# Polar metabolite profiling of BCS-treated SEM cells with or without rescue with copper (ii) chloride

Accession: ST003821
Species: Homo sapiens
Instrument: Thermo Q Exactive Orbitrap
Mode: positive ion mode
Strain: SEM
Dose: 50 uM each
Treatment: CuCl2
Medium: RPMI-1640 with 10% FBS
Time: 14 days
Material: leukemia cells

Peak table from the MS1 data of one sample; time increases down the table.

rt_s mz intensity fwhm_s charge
501 311.179 1.3e5 13 -
501 313.175 1.3e5 22 -
501 326.106 1.2e5 12 -
501 241.082 1.2e5 19 -
501 139.075 1.2e5 12 -
501 172.097 1.2e5 41 -
501 167.107 1.1e5 47 -
503 263.087 6.7e5 13 -
503 189.087 6.2e5 13 -
503 182.027 5.6e5 28 -
503 146.165 5.3e5 24 -
503 118.050 4.6e5 10 -
503 147.040 3.6e5 7 -
503 260.076 3.5e5 21 -
503 810.128 3.2e5 13 -
503 358.054 3.2e5 12 -
503 100.039 3.0e5 10 -
503 147.076 3.0e5 21 -
503 194.085 2.9e5 25 -
503 273.058 2.5e5 25 -
503 216.087 2.4e5 18 -
503 552.038 2.4e5 16 -
503 321.092 2.3e5 19 -
503 347.057 2.2e5 16 -
503 405.061 2.1e5 6 -
503 123.080 1.7e5 12 -
503 301.053 1.6e5 25 -
503 430.090 1.4e5 13 -
503 305.085 1.2e5 16 -
504 162.076 7.4e5 18 -
504 258.110 6.5e5 10 -
504 117.113 4.9e5 16 -
504 192.086 4.3e5 12 -
504 153.090 3.5e5 16 -
504 134.081 1.8e5 12 -
504 174.998 1.7e5 7 -
504 194.102 1.6e5 25 -
504 305.097 1.3e5 19 -
504 275.135 1.1e5 9 -
507 322.105 2.0e5 9 -
